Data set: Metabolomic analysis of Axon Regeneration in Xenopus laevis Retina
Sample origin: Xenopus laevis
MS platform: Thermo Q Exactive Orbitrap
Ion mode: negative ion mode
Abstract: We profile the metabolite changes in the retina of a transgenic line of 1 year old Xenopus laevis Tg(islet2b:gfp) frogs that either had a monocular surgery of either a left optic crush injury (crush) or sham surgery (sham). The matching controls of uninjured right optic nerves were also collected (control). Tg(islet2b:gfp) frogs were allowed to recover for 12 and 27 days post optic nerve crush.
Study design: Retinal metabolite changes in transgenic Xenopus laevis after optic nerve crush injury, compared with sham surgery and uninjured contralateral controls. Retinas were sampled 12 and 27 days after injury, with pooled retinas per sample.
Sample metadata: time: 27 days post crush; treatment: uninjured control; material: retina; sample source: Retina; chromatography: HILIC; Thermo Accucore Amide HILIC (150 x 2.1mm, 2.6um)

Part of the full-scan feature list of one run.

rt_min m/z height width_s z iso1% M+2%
14.27 471.7096 8.2e3 6 - - -
14.27 152.8827 7.8e3 6 - - -
14.27 167.9309 7.8e3 5 - - -
14.27 125.8980 7.7e3 6 - - -
14.27 118.9297 7.6e3 5 - - -
14.27 261.8134 7.5e3 6 - - -
14.27 166.8323 7.1e3 3 - - -
14.27 166.9147 7.1e3 6 - - -
14.27 169.8731 7.1e3 4 - - -
14.27 166.8341 7.0e3 4 - - -
14.27 108.9008 6.8e3 6 - - -
14.27 150.8858 6.5e3 6 - - -
14.27 256.9942 6.5e3 4 - - -
14.27 146.9650 6.3e3 5 - - -
14.27 411.6530 6.3e3 5 - - -
14.27 155.8647 6.3e3 8 - - -
14.27 138.8591 6.1e3 4 - - -
14.27 236.0958 6.0e3 7 - - -
14.27 238.9316 6.0e3 10 - - -
14.27 179.8413 5.8e3 4 - - -
14.27 330.9639 5.7e3 10 - - -
14.27 117.9998 5.5e3 5 - - -
14.27 196.9465 5.3e3 22 - - -
14.27 222.0800 5.2e3 6 - - -
14.27 189.9310 5.0e3 7 - - -
14.27 124.0063 4.9e3 6 - - -
14.27 121.9429 4.7e3 10 - - -
14.27 166.8357 4.5e3 3 - - -
14.27 221.0526 4.4e3 3 - - -
14.27 228.9939 4.4e3 5 - - -
14.27 278.0731 4.3e3 4 - - -
14.27 250.1116 4.2e3 5 - - -
14.27 161.8490 4.1e3 7 - - -
14.27 311.1689 3.8e3 14 - - -
14.27 110.8978 3.7e3 10 - - -
14.27 144.0342 3.5e3 4 - - -
14.27 72.9418 3.5e3 13 - - -
14.27 415.6470 3.4e3 12 - - -
14.27 223.7985 3.4e3 4 - - -
14.27 279.8666 3.4e3 6 - - -
14.27 203.8439 3.3e3 10 - - -
14.27 174.9553 3.2e3 7 - - -
14.27 156.0558 3.1e3 10 - - -
14.27 157.8708 2.9e3 10 - - -
14.27 120.9267 2.8e3 9 - - -
14.27 154.8799 2.7e3 7 - - -
14.27 418.6055 2.7e3 16 - - -
14.27 228.9026 2.6e3 7 - - -
14.27 158.9382 2.6e3 7 - - -
14.27 339.2000 2.4e3 10 - - -
14.27 209.0613 1.9e3 18 - - -
14.28 82.9706 4.0e4 3 - - -
14.28 188.8969 1.4e4 6 - - -
14.28 116.0028 1.1e4 6 - - -
14.28 153.8677 9.0e3 5 - - -
14.28 190.8940 8.7e3 5 - - -
14.28 173.0843 6.7e3 6 - - -
14.28 70.9447 5.8e3 13 - - -
14.28 231.0708 5.0e3 6 - - -
14.28 168.9118 4.4e3 5 - - -
14.28 171.8313 4.2e3 4 - - -
14.28 182.9879 3.6e3 6 - - -
14.28 115.9195 3.6e3 6 - - -
14.28 332.9220 3.4e3 6 - - -
14.28 145.9488 3.4e3 12 - - -
14.28 417.6443 3.2e3 13 - - -
14.28 789.3597 2.8e3 9 - - -
14.28 87.7087 2.7e3 8 - - -
14.28 87.7074 2.6e3 7 - - -
14.28 87.7104 2.4e3 10 - - -
14.28 178.9766 1.9e3 9 - - -
14.30 789.3929 2.7e3 12 - - -
14.30 87.7123 2.6e3 8 - - -
14.42 439.6843 4.4e4 5 - - -
14.42 441.6813 4.2e4 4 - - -
14.42 159.8443 3.6e4 8 - - -
14.42 161.8413 3.5e4 4 - - -
14.42 119.0338 2.9e4 4 - - -
14.42 127.0002 2.9e4 5 - - -
14.42 443.6783 2.9e4 6 - - -
14.42 248.9604 2.8e4 4 - - -
14.42 223.8491 2.7e4 4 - - -
14.42 162.8415 2.7e4 6 - - -
14.42 421.2269 2.4e4 6 - - -
14.42 134.8936 2.3e4 7 - - -
14.42 164.8383 2.2e4 5 - - -
14.42 209.8333 2.2e4 4 - - -
14.42 136.8608 2.0e4 3 - - -
14.42 140.9117 2.0e4 3 - - -
14.42 437.6874 1.9e4 7 - - -
14.42 129.9747 1.7e4 5 - - -
14.42 158.8458 1.3e4 5 - - -
14.42 163.8383 1.3e4 6 - - -
14.42 144.9225 1.2e4 5 - - -
14.42 182.0218 1.1e4 5 - - -
14.42 194.9881 1.1e4 7 - - -
14.42 170.9434 1.1e4 7 - - -
14.42 125.8980 1.0e4 8 - - -
14.42 253.8268 1.0e4 9 - - -
14.42 262.9762 9.9e3 8 - - -
14.42 316.9479 9.6e3 10 - - -
14.42 152.8828 9.0e3 9 - - -
14.42 196.9464 9.0e3 4 - - -
14.42 167.8358 8.8e3 4 - - -
14.42 325.1844 7.0e3 10 - - -
14.42 238.9315 7.0e3 5 - - -
14.42 330.9638 6.7e3 8 - - -
14.42 236.0957 6.5e3 8 - - -
14.42 107.9926 5.8e3 4 - - -
14.42 222.0800 5.6e3 6 - - -
14.42 124.0063 5.5e3 10 - - -
14.42 121.9429 5.5e3 12 - - -
14.42 199.0349 4.4e3 7 - - -
14.42 72.9418 3.9e3 9 - - -
14.42 144.0342 3.8e3 10 - - -
14.42 184.0189 3.8e3 4 - - -
14.42 115.9196 3.8e3 18 - - -
14.42 171.8702 3.6e3 8 - - -
14.42 171.8310 3.0e3 5 - - -
14.42 115.0025 2.9e3 12 - - -
14.42 789.3687 2.3e3 10 - - -
14.42 241.7577 1.9e3 7 - - -
14.44 235.0834 4.0e4 5 - - -
14.44 84.9499 4.0e4 6 - - -
14.44 119.9458 1.9e4 4 - - -
14.44 116.9274 1.7e4 5 - - -
14.44 381.1602 1.7e4 4 1 20 39
14.44 148.0064 1.6e4 5 - - -
14.44 125.8991 1.4e4 5 - - -
14.44 155.8732 1.3e4 5 - - -
14.44 286.0811 1.3e4 5 - - -
14.44 186.1030 1.1e4 4 - - -
14.44 214.1345 1.0e4 4 - - -
14.44 146.9650 9.8e3 5 - - -
14.44 167.9309 9.6e3 5 - - -
14.44 116.0028 9.6e3 5 - - -
14.44 200.1188 9.1e3 5 - - -
14.44 153.8676 8.4e3 4 - - -
14.44 118.9296 7.1e3 5 - - -
14.44 117.9998 6.7e3 7 - - -
14.44 150.8857 6.4e3 4 - - -
14.44 173.0843 6.4e3 15 - - -
14.44 169.8732 5.3e3 10 - - -
14.44 250.1116 5.2e3 7 - - -
14.44 197.0379 4.9e3 7 - - -
14.44 278.0731 4.9e3 4 - - -
14.44 155.8647 4.9e3 6 - - -
14.44 311.1688 4.5e3 7 - - -
14.44 256.9942 4.1e3 8 - - -
14.44 70.9447 4.0e3 8 - - -
14.44 166.9147 4.0e3 8 - - -
14.44 415.6470 3.5e3 5 - - -
14.44 135.8937 3.3e3 5 - - -
14.46 164.8355 3.8e4 3 - - -
14.46 92.0058 2.8e4 5 - - -
14.46 92.9268 2.4e4 5 - - -
14.46 94.9238 1.7e4 4 - - -
14.46 93.0067 1.1e4 5 - - -
14.46 88.0027 3.0e3 25 - - -
14.46 156.0558 2.5e3 7 - - -
14.46 298.0964 1.8e3 14 - - -
14.48 87.7117 1.8e3 12 - - -
14.49 132.8670 1.1e4 6 - - -
14.53 161.8413 9.4e3 4 - - -
14.53 164.8383 6.3e3 3 - - -
14.53 158.8457 3.3e3 4 - - -
14.53 96.9863 3.2e3 10 - - -
14.56 82.9706 4.4e4 7 - - -
14.56 218.0931 4.3e4 10 - - -
14.56 219.8549 4.2e4 4 - - -
14.56 180.9723 4.1e4 5 - - -
14.56 136.8620 4.0e4 4 - - -
14.56 259.8163 3.7e4 4 - - -
14.56 84.9499 3.7e4 6 - - -
14.56 441.6813 3.4e4 4 - - -
14.56 439.6842 2.9e4 4 - - -
14.56 123.9009 2.5e4 4 - - -
14.56 128.9585 2.5e4 4 - - -
14.56 92.0058 2.4e4 5 - - -
14.56 119.0338 2.4e4 5 - - -
14.56 92.9268 2.2e4 5 - - -
14.56 258.0466 2.0e4 12 - - -
14.56 248.9604 1.9e4 4 - - -
14.56 209.0676 1.9e4 12 - - -
14.56 443.6784 1.7e4 4 - - -
14.56 164.8385 1.7e4 3 - - -
14.56 136.8609 1.6e4 5 - - -
14.56 94.9238 1.5e4 5 - - -
14.56 209.8333 1.5e4 4 - - -
14.56 119.9458 1.5e4 4 - - -
14.56 129.9747 1.4e4 4 - - -
14.56 203.7986 1.4e4 7 - - -
14.56 140.9118 1.3e4 7 - - -
14.56 163.8384 1.1e4 4 - - -
14.56 170.9435 1.1e4 4 - - -
14.56 142.9088 9.5e3 9 - - -
14.56 469.7126 9.0e3 4 - - -
14.56 125.8980 8.8e3 4 - - -
14.56 186.1030 8.3e3 12 1 12 -
14.56 135.9700 8.2e3 12 - - -
